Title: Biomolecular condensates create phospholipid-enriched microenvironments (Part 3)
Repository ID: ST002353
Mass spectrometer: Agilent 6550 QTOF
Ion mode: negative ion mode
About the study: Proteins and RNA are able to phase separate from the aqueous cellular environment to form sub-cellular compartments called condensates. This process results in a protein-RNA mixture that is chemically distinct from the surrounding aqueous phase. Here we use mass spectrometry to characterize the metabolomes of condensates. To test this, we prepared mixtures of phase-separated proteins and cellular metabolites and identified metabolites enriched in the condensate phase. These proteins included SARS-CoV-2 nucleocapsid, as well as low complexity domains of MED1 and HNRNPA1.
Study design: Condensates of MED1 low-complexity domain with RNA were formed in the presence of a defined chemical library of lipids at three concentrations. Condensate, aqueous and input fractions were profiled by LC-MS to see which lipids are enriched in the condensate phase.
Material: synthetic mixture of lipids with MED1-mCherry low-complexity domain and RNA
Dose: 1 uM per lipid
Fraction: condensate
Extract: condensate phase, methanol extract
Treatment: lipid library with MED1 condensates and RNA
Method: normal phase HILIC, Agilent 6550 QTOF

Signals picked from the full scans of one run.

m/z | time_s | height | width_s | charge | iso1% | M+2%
958.054 | 79 | 2.2e4 | 7 | - | - | -
309.001 | 79 | 2.1e4 | 10 | - | - | -
326.991 | 79 | 2.1e4 | 26 | - | - | -
294.985 | 79 | 1.8e4 | 9 | - | - | -
180.990 | 79 | 1.7e4 | 9 | - | - | -
928.083 | 79 | 1.6e4 | 5 | - | - | -
283.945 | 79 | 1.5e4 | 4 | - | - | -
805.437 | 79 | 1.4e4 | 5 | - | - | -
226.003 | 79 | 1.4e4 | 7 | - | - | -
789.443 | 79 | 1.3e4 | 5 | - | - | -
459.003 | 79 | 1.2e4 | 5 | - | - | -
886.041 | 79 | 1.1e4 | 4 | - | - | -
914.067 | 79 | 1.1e4 | 4 | - | - | -
900.055 | 79 | 1.0e4 | 4 | - | - | -
515.021 | 79 | 9.6e3 | 6 | - | - | -
451.019 | 79 | 9.6e3 | 5 | - | - | -
783.994 | 80 | 4.2e4 | 6 | - | - | -
155.002 | 80 | 4.1e4 | 8 | - | - | -
1055.371 | 80 | 3.6e4 | 6 | 1 | 74 | -
352.996 | 80 | 3.3e4 | 5 | - | - | -
597.179 | 80 | 3.2e4 | 6 | - | - | -
183.033 | 80 | 3.2e4 | 8 | - | - | -
164.002 | 80 | 2.7e4 | 6 | - | - | -
276.994 | 80 | 2.7e4 | 10 | - | - | -
270.992 | 80 | 2.7e4 | 4 | - | - | -
228.019 | 80 | 2.6e4 | 23 | - | - | -
199.027 | 80 | 2.3e4 | 22 | - | - | -
226.993 | 80 | 2.3e4 | 7 | - | - | -
1069.387 | 80 | 2.3e4 | 6 | 1 | 69 | -
192.991 | 80 | 2.2e4 | 9 | - | - | -
246.978 | 80 | 2.1e4 | 5 | - | - | -
259.005 | 80 | 2.1e4 | 6 | - | - | -
213.043 | 80 | 2.0e4 | 7 | - | - | -
359.000 | 80 | 1.8e4 | 9 | - | - | -
373.012 | 80 | 1.8e4 | 24 | - | - | -
701.251 | 80 | 1.8e4 | 6 | - | - | -
409.000 | 80 | 1.5e4 | 10 | - | - | -
175.982 | 80 | 1.5e4 | 4 | - | - | -
323.009 | 80 | 1.4e4 | 6 | - | - | -
279.134 | 80 | 1.4e4 | 4 | - | - | -
423.012 | 80 | 1.4e4 | 8 | - | - | -
242.990 | 80 | 1.4e4 | 7 | - | - | -
230.986 | 80 | 1.4e4 | 6 | - | - | -
771.293 | 80 | 1.3e4 | 5 | - | - | -
307.004 | 80 | 1.3e4 | 6 | - | - | -
473.012 | 80 | 1.3e4 | 8 | - | - | -
304.014 | 80 | 1.3e4 | 5 | - | - | -
505.016 | 80 | 1.2e4 | 6 | - | - | -
289.008 | 80 | 1.2e4 | 5 | - | - | -
537.020 | 80 | 1.2e4 | 7 | - | - | -
337.011 | 80 | 1.2e4 | 5 | - | - | -
482.026 | 80 | 1.2e4 | 5 | - | - | -
523.014 | 80 | 1.1e4 | 8 | - | - | -
384.015 | 80 | 1.1e4 | 5 | - | - | -
846.018 | 80 | 1.1e4 | 4 | - | - | -
302.008 | 80 | 1.1e4 | 4 | - | - | -
332.009 | 80 | 1.1e4 | 5 | - | - | -
555.019 | 80 | 1.0e4 | 7 | - | - | -
328.003 | 80 | 1.0e4 | 5 | - | - | -
475.021 | 80 | 1.0e4 | 5 | - | - | -
563.021 | 80 | 1.0e4 | 6 | - | - | -
519.021 | 80 | 1.0e4 | 6 | - | - | -
569.023 | 80 | 1.0e4 | 6 | - | - | -
513.024 | 80 | 9.6e3 | 6 | - | - | -
551.023 | 80 | 9.5e3 | 6 | - | - | -
433.019 | 80 | 9.5e3 | 5 | - | - | -
363.014 | 80 | 9.3e3 | 6 | - | - | -
434.017 | 80 | 9.2e3 | 5 | - | - | -
583.028 | 80 | 9.2e3 | 5 | - | - | -
218.000 | 80 | 9.2e3 | 4 | - | - | -
547.023 | 80 | 9.1e3 | 4 | - | - | -
497.021 | 80 | 9.1e3 | 6 | - | - | -
577.023 | 80 | 9.1e3 | 5 | - | - | -
627.028 | 80 | 8.9e3 | 5 | - | - | -
585.014 | 80 | 8.8e3 | 4 | - | - | -
651.028 | 80 | 8.7e3 | 4 | - | - | -
533.021 | 80 | 8.7e3 | 5 | - | - | -
615.023 | 80 | 8.3e3 | 5 | - | - | -
427.990 | 81 | 3.8e4 | 4 | - | - | -
283.111 | 81 | 3.7e4 | 9 | - | - | -
140.986 | 81 | 3.7e4 | 7 | - | - | -
199.061 | 81 | 3.6e4 | 6 | - | - | -
174.005 | 81 | 2.8e4 | 5 | - | - | -
138.983 | 81 | 2.6e4 | 20 | - | - | -
175.061 | 81 | 2.1e4 | 5 | - | - | -
273.134 | 81 | 2.1e4 | 5 | - | - | -
341.006 | 81 | 1.8e4 | 17 | - | - | -
277.183 | 81 | 1.8e4 | 6 | - | - | -
815.020 | 81 | 1.7e4 | 5 | - | - | -
852.986 | 81 | 1.7e4 | 4 | - | - | -
187.020 | 81 | 1.5e4 | 5 | - | - | -
195.031 | 81 | 1.5e4 | 8 | - | - | -
356.172 | 81 | 1.4e4 | 8 | - | - | -
257.939 | 81 | 1.3e4 | 6 | - | - | -
198.974 | 81 | 1.3e4 | 10 | - | - | -
405.014 | 81 | 1.3e4 | 8 | - | - | -
367.009 | 81 | 1.3e4 | 7 | - | - | -
285.133 | 81 | 1.3e4 | 5 | - | - | -
449.018 | 81 | 1.3e4 | 5 | - | - | -
483.020 | 81 | 1.2e4 | 6 | - | - | -
673.221 | 81 | 1.2e4 | 4 | - | - | -
549.015 | 81 | 1.2e4 | 6 | - | - | -
317.008 | 81 | 1.2e4 | 7 | - | - | -
315.137 | 81 | 1.1e4 | 4 | - | - | -
351.007 | 81 | 1.1e4 | 6 | - | - | -
901.362 | 81 | 1.1e4 | 4 | - | - | -
531.020 | 81 | 1.1e4 | 7 | - | - | -
401.014 | 81 | 1.1e4 | 6 | - | - | -
485.014 | 81 | 1.1e4 | 6 | - | - | -
581.020 | 81 | 1.1e4 | 6 | - | - | -
339.013 | 81 | 1.0e4 | 6 | - | - | -
631.021 | 81 | 1.0e4 | 6 | - | - | -
471.014 | 81 | 1.0e4 | 5 | - | - | -
595.023 | 81 | 1.0e4 | 5 | - | - | -
567.014 | 81 | 1.0e4 | 6 | - | - | -
274.999 | 81 | 1.0e4 | 6 | - | - | -
599.016 | 81 | 1.0e4 | 6 | - | - | -
587.021 | 81 | 1.0e4 | 6 | - | - | -
461.020 | 81 | 9.9e3 | 6 | - | - | -
356.017 | 81 | 9.9e3 | 5 | - | - | -
466.017 | 81 | 9.9e3 | 6 | - | - | -
381.014 | 81 | 9.8e3 | 6 | - | - | -
511.022 | 81 | 9.6e3 | 5 | - | - | -
421.017 | 81 | 9.5e3 | 8 | - | - | -
456.019 | 81 | 9.5e3 | 5 | - | - | -
541.019 | 81 | 9.5e3 | 5 | - | - | -
579.023 | 81 | 9.5e3 | 6 | - | - | -
385.013 | 81 | 9.4e3 | 5 | - | - | -
453.014 | 81 | 9.4e3 | 6 | - | - | -
535.014 | 81 | 9.4e3 | 5 | - | - | -
366.016 | 81 | 9.4e3 | 5 | - | - | -
773.308 | 81 | 9.3e3 | 4 | - | - | -
601.028 | 81 | 9.3e3 | 5 | - | - | -
561.022 | 81 | 9.3e3 | 6 | - | - | -
365.013 | 81 | 9.2e3 | 4 | - | - | -
611.017 | 81 | 9.1e3 | 4 | - | - | -
593.024 | 81 | 9.0e3 | 5 | - | - | -
398.023 | 81 | 9.0e3 | 4 | - | - | -
411.016 | 81 | 9.0e3 | 4 | - | - | -
591.022 | 81 | 9.0e3 | 6 | - | - | -
605.021 | 81 | 8.9e3 | 5 | - | - | -
196.985 | 81 | 8.9e3 | 5 | - | - | -
395.008 | 81 | 8.9e3 | 4 | - | - | -
565.024 | 81 | 8.4e3 | 5 | - | - | -
586.293 | 82 | 2.9e4 | 5 | - | - | -
201.040 | 82 | 2.6e4 | 6 | - | - | -
461.107 | 82 | 2.4e4 | 10 | - | - | -
472.124 | 82 | 2.2e4 | 21 | - | - | -
72.993 | 82 | 1.9e4 | 5 | - | - | -
447.092 | 82 | 1.7e4 | 6 | - | - | -
441.006 | 82 | 1.6e4 | 10 | - | - | -
142.995 | 82 | 1.4e4 | 5 | - | - | -
405.064 | 82 | 1.4e4 | 11 | - | - | -
423.325 | 82 | 1.2e4 | 4 | - | - | -
499.020 | 82 | 1.2e4 | 7 | - | - | -
202.991 | 82 | 1.2e4 | 4 | - | - | -
661.438 | 82 | 1.2e4 | 8 | - | - | -
387.013 | 82 | 1.1e4 | 6 | - | - | -
481.020 | 82 | 1.1e4 | 6 | - | - | -
435.023 | 82 | 1.1e4 | 7 | - | - | -
718.415 | 82 | 1.1e4 | 8 | - | - | -
467.018 | 82 | 1.1e4 | 6 | - | - | -
165.019 | 82 | 1.1e4 | 4 | - | - | -
230.008 | 82 | 1.0e4 | 5 | - | - | -
357.008 | 82 | 9.9e3 | 7 | - | - | -
379.015 | 82 | 9.8e3 | 5 | - | - | -
465.020 | 82 | 9.7e3 | 5 | - | - | -
545.025 | 82 | 9.7e3 | 6 | - | - | -
613.023 | 82 | 9.5e3 | 6 | - | - | -
573.019 | 82 | 9.4e3 | 5 | - | - | -
501.022 | 82 | 9.3e3 | 5 | - | - | -
431.020 | 82 | 9.3e3 | 6 | - | - | -
557.024 | 82 | 9.1e3 | 6 | - | - | -
659.030 | 82 | 9.1e3 | 5 | - | - | -
655.024 | 82 | 8.2e3 | 5 | - | - | -
653.298 | 83 | 3.5e4 | 6 | 1 | 36 | -
249.977 | 83 | 3.4e4 | 33 | - | - | -
493.079 | 83 | 3.0e4 | 20 | - | - | -
100.004 | 83 | 2.5e4 | 5 | - | - | -
433.075 | 83 | 2.4e4 | 8 | - | - | -
190.999 | 83 | 1.3e4 | 25 | - | - | -
241.144 | 83 | 1.3e4 | 4 | - | - | -
267.011 | 83 | 1.1e4 | 8 | - | - | -
225.004 | 83 | 9.9e3 | 7 | - | - | -
415.006 | 84 | 4.5e4 | 10 | - | - | -
337.142 | 84 | 4.3e4 | 4 | - | - | -
671.266 | 84 | 3.6e4 | 8 | - | - | -
686.269 | 84 | 3.1e4 | 7 | - | - | -
658.238 | 84 | 3.0e4 | 7 | - | - | -
479.223 | 84 | 3.0e4 | 6 | - | - | -
495.303 | 84 | 2.7e4 | 6 | - | - | -
564.343 | 84 | 2.6e4 | 6 | - | - | -
234.989 | 84 | 2.4e4 | 8 | - | - | -
903.334 | 84 | 2.2e4 | 17 | - | - | -
596.332 | 84 | 1.8e4 | 6 | - | - | -
137.892 | 84 | 1.6e4 | 19 | - | - | -
639.255 | 84 | 1.4e4 | 8 | - | - | -
300.016 | 84 | 1.2e4 | 5 | - | - | -
396.998 | 85 | 2.8e4 | 10 | - | - | -
530.250 | 85 | 2.4e4 | 5 | - | - | -
417.319 | 85 | 2.2e4 | 5 | - | - | -
255.067 | 85 | 1.8e4 | 6 | - | - | -
588.256 | 85 | 1.5e4 | 5 | - | - | -
557.238 | 85 | 1.1e4 | 6 | - | - | -
315.210 | 86 | 3.6e4 | 4 | - | - | -
165.980 | 86 | 2.8e4 | 10 | - | - | -
436.181 | 86 | 2.1e4 | 7 | - | - | -
126.953 | 86 | 1.5e4 | 10 | - | - | -
239.059 | 86 | 1.2e4 | 22 | - | - | -
700.436 | 87 | 4.6e4 | 7 | 1 | 45 | -
214.970 | 87 | 4.5e4 | 16 | - | - | -
271.061 | 87 | 3.6e4 | 6 | - | - | -
486.228 | 87 | 3.5e4 | 14 | 1 | 32 | -
714.451 | 87 | 2.4e4 | 8 | - | - | -
672.404 | 87 | 2.4e4 | 7 | - | - | -
619.277 | 87 | 1.9e4 | 15 | - | - | -
280.152 | 87 | 1.4e4 | 4 | - | - | -
352.010 | 88 | 4.5e4 | 10 | - | - | -
278.153 | 88 | 4.0e4 | 9 | - | - | -
374.245 | 88 | 3.4e4 | 9 | - | - | -
263.177 | 88 | 3.2e4 | 4 | - | - | -
520.025 | 88 | 2.7e4 | 6 | - | - | -
303.992 | 88 | 2.4e4 | 6 | - | - | -
235.006 | 88 | 2.4e4 | 8 | - | - | -
535.246 | 88 | 2.3e4 | 8 | - | - | -
351.045 | 88 | 2.2e4 | 5 | - | - | -
353.064 | 88 | 2.0e4 | 6 | - | - | -
362.172 | 88 | 1.9e4 | 7 | - | - | -
639.083 | 88 | 1.5e4 | 4 | - | - | -
279.162 | 88 | 1.5e4 | 7 | - | - | -
434.269 | 88 | 1.4e4 | 5 | - | - | -
305.188 | 89 | 3.7e4 | 5 | - | - | -
519.016 | 89 | 3.1e4 | 4 | - | - | -
551.241 | 89 | 2.7e4 | 9 | - | - | -
271.228 | 89 | 2.7e4 | 4 | - | - | -
545.185 | 89 | 2.5e4 | 6 | - | - | -
157.124 | 89 | 2.3e4 | 7 | - | - | -
354.010 | 89 | 1.7e4 | 11 | - | - | -
386.998 | 89 | 1.7e4 | 9 | - | - | -
331.149 | 90 | 3.6e4 | 4 | - | - | -
341.269 | 90 | 2.9e4 | 12 | - | - | -
332.138 | 90 | 2.6e4 | 4 | - | - | -
329.037 | 90 | 2.4e4 | 15 | - | - | -
346.158 | 90 | 2.3e4 | 11 | - | - | -
488.237 | 90 | 2.0e4 | 11 | - | - | -
132.900 | 90 | 1.9e4 | 19 | - | - | -
386.284 | 90 | 1.8e4 | 4 | - | - | -
241.143 | 90 | 1.7e4 | 11 | - | - | -
343.133 | 90 | 1.6e4 | 6 | - | - | -
347.198 | 90 | 1.6e4 | 4 | - | - | -
355.285 | 90 | 1.6e4 | 10 | - | - | -
343.005 | 90 | 1.6e4 | 7 | - | - | -
407.256 | 90 | 1.5e4 | 5 | - | - | -
404.293 | 91 | 3.6e4 | 13 | - | - | -
313.238 | 91 | 2.8e4 | 10 | - | - | -
351.223 | 91 | 2.3e4 | 11 | - | - | -
390.296 | 91 | 2.1e4 | 4 | - | - | -
294.985 | 91 | 1.6e4 | 7 | - | - | -
192.992 | 91 | 1.4e4 | 6 | - | - | -
289.122 | 92 | 4.4e4 | 6 | - | - | -
239.129 | 92 | 4.3e4 | 14 | - | - | -
324.061 | 92 | 3.1e4 | 6 | - | - | -
209.155 | 92 | 2.8e4 | 5 | - | - | -
349.213 | 92 | 2.6e4 | 9 | - | - | -
207.139 | 92 | 2.4e4 | 15 | - | - | -
273.026 | 92 | 2.4e4 | 10 | - | - | -
250.910 | 92 | 2.3e4 | 5 | - | - | -
351.038 | 92 | 2.3e4 | 9 | - | - | -
409.271 | 92 | 2.1e4 | 5 | - | - | -
116.929 | 92 | 1.7e4 | 26 | - | - | -
287.149 | 92 | 1.5e4 | 7 | - | - | -
376.988 | 92 | 1.3e4 | 9 | - | - | -
212.983 | 92 | 1.3e4 | 4 | - | - | -
487.017 | 92 | 1.1e4 | 8 | - | - | -
406.899 | 93 | 2.9e4 | 5 | - | - | -
363.158 | 93 | 2.8e4 | 6 | - | - | -
243.087 | 93 | 2.2e4 | 9 | - | - | -
420.287 | 93 | 2.0e4 | 9 | - | - | -
441.008 | 93 | 1.4e4 | 7 | - | - | -
359.004 | 93 | 1.4e4 | 9 | - | - | -
310.105 | 93 | 1.4e4 | 13 | - | - | -
416.922 | 94 | 3.4e4 | 6 | - | - | -
509.324 | 94 | 3.2e4 | 4 | - | - | -
349.994 | 94 | 2.8e4 | 4 | - | - | -
286.996 | 94 | 2.6e4 | 5 | - | - | -
376.057 | 94 | 2.6e4 | 18 | - | - | -
171.066 | 94 | 2.3e4 | 6 | - | - | -
412.991 | 94 | 2.2e4 | 4 | - | - | -
155.072 | 94 | 2.2e4 | 6 | - | - | -
308.186 | 94 | 2.2e4 | 7 | - | - | -
223.134 | 94 | 2.1e4 | 14 | - | - | -
418.919 | 94 | 1.8e4 | 5 | - | - | -
273.129 | 94 | 1.7e4 | 7 | - | - | -
358.998 | 94 | 1.7e4 | 7 | - | - | -
130.993 | 94 | 1.7e4 | 7 | - | - | -
237.150 | 94 | 1.6e4 | 5 | - | - | -
355.013 | 94 | 1.5e4 | 4 | - | - | -
180.990 | 94 | 1.4e4 | 6 | - | - | -
349.141 | 94 | 1.3e4 | 8 | - | - | -
392.019 | 94 | 1.3e4 | 7 | - | - | -
406.307 | 95 | 3.8e4 | 7 | 1 | 37 | 35
391.010 | 95 | 3.8e4 | 13 | - | - | -
621.129 | 95 | 2.9e4 | 15 | - | - | -
347.005 | 95 | 2.8e4 | 21 | - | - | -
658.064 | 95 | 2.6e4 | 14 | - | - | -
330.091 | 95 | 2.1e4 | 5 | - | - | -
361.021 | 95 | 2.0e4 | 4 | - | - | -
244.992 | 95 | 1.8e4 | 7 | - | - | -
199.061 | 95 | 1.4e4 | 6 | - | - | -
414.018 | 95 | 1.2e4 | 9 | - | - | -
409.170 | 95 | 1.1e4 | 6 | - | - | -
307.026 | 96 | 3.7e4 | 6 | - | - | -
919.228 | 96 | 3.5e4 | 11 | 1 | 39 | -
170.945 | 96 | 2.1e4 | 9 | - | - | -
132.954 | 96 | 1.8e4 | 11 | - | - | -
206.012 | 96 | 1.7e4 | 26 | - | - | -
349.008 | 96 | 1.6e4 | 23 | - | - | -
225.043 | 96 | 1.4e4 | 5 | - | - | -
225.009 | 96 | 1.3e4 | 9 | - | - | -
213.043 | 96 | 1.2e4 | 6 | - | - | -
444.006 | 97 | 4.4e4 | 5 | 1 | 33 | -
627.137 | 97 | 3.2e4 | 14 | - | - | -
298.033 | 97 | 2.5e4 | 9 | - | - | -
408.024 | 97 | 2.0e4 | 7 | - | - | -
594.009 | 97 | 1.9e4 | 4 | - | - | -
273.096 | 97 | 1.9e4 | 7 | - | - | -
135.971 | 97 | 1.6e4 | 15 | - | - | -
448.029 | 97 | 1.5e4 | 8 | - | - | -
393.011 | 97 | 1.4e4 | 6 | - | - | -
330.164 | 97 | 1.3e4 | 6 | - | - | -
181.017 | 97 | 1.3e4 | 7 | - | - | -
353.138 | 97 | 1.1e4 | 4 | - | - | -
213.008 | 98 | 3.6e4 | 6 | - | - | -
383.008 | 98 | 3.3e4 | 4 | - | - | -
340.045 | 98 | 3.2e4 | 9 | - | - | -
328.169 | 98 | 2.8e4 | 11 | - | - | -
316.038 | 98 | 2.3e4 | 14 | - | - | -
335.046 | 98 | 2.3e4 | 15 | - | - | -
248.022 | 98 | 1.8e4 | 7 | - | - | -
418.059 | 98 | 1.7e4 | 8 | - | - | -
119.947 | 98 | 1.7e4 | 10 | - | - | -
327.254 | 98 | 1.6e4 | 11 | - | - | -
328.032 | 98 | 1.6e4 | 4 | - | - | -
356.030 | 98 | 1.6e4 | 10 | - | - | -
162.021 | 98 | 1.4e4 | 9 | - | - | -
201.077 | 98 | 1.3e4 | 4 | - | - | -
230.987 | 98 | 1.2e4 | 7 | - | - | -
367.981 | 99 | 4.3e4 | 8 | - | - | -
366.991 | 99 | 4.2e4 | 7 | - | - | -
235.006 | 99 | 2.8e4 | 6 | - | - | -
122.976 | 99 | 1.6e4 | 9 | - | - | -
342.000 | 100 | 4.1e4 | 17 | - | - | -
282.040 | 100 | 4.0e4 | 10 | - | - | -
336.948 | 100 | 3.9e4 | 5 | - | - | -
198.992 | 100 | 2.9e4 | 8 | - | - | -
463.025 | 100 | 2.4e4 | 4 | - | - | -
342.023 | 100 | 2.4e4 | 5 | - | - | -
217.072 | 100 | 2.3e4 | 9 | - | - | -
358.055 | 101 | 3.6e4 | 5 | - | - | -
261.072 | 103 | 2.8e4 | 28 | - | - | -
233.078 | 107 | 3.9e4 | 54 | - | - | -
302.026 | 108 | 3.3e4 | 17 | - | - | -
252.942 | 110 | 3.3e4 | 6 | - | - | -
121.030 | 111 | 3.0e4 | 10 | - | - | -
198.992 | 111 | 2.6e4 | 9 | - | - | -
561.488 | 111 | 2.6e4 | 12 | - | - | -
288.909 | 112 | 4.7e4 | 9 | - | - | -
319.115 | 113 | 3.1e4 | 28 | - | - | -
194.906 | 113 | 2.8e4 | 4 | - | - | -
167.003 | 114 | 2.9e4 | 14 | - | - | -
259.012 | 115 | 3.6e4 | 46 | - | - | -
203.058 | 116 | 2.9e4 | 12 | - | - | -
391.009 | 116 | 2.7e4 | 9 | - | - | -
358.055 | 117 | 3.2e4 | 11 | - | - | -
153.869 | 117 | 3.0e4 | 5 | - | - | -
168.964 | 117 | 3.0e4 | 5 | - | - | -
253.145 | 117 | 2.8e4 | 14 | - | - | -
245.103 | 117 | 2.7e4 | 15 | - | - | -
273.028 | 117 | 2.7e4 | 7 | - | - | -
235.005 | 117 | 2.7e4 | 10 | - | - | -
300.049 | 117 | 2.5e4 | 9 | - | - | -
231.016 | 117 | 2.5e4 | 11 | - | - | -
135.895 | 118 | 4.7e4 | 69 | - | - | -
132.954 | 118 | 4.4e4 | 14 | - | - | -
252.016 | 118 | 4.3e4 | 28 | - | - | -
329.154 | 118 | 3.6e4 | 27 | - | - | -
197.013 | 118 | 3.6e4 | 11 | - | - | -
201.077 | 118 | 2.9e4 | 9 | - | - | -
313.239 | 118 | 2.6e4 | 40 | - | - | -
418.067 | 118 | 2.5e4 | 4 | - | - | -
182.998 | 119 | 4.5e4 | 18 | - | - | -
184.020 | 119 | 4.0e4 | 12 | - | - | -
96.960 | 119 | 3.7e4 | 16 | - | - | -
340.046 | 119 | 3.4e4 | 36 | - | - | -
249.979 | 119 | 3.0e4 | 17 | - | - | -
187.063 | 119 | 2.7e4 | 13 | - | - | -
296.062 | 119 | 2.7e4 | 12 | - | - | -
298.034 | 119 | 2.5e4 | 14 | - | - | -
68.996 | 119 | 2.4e4 | 12 | - | - | -
346.004 | 120 | 2.3e4 | 29 | - | - | -
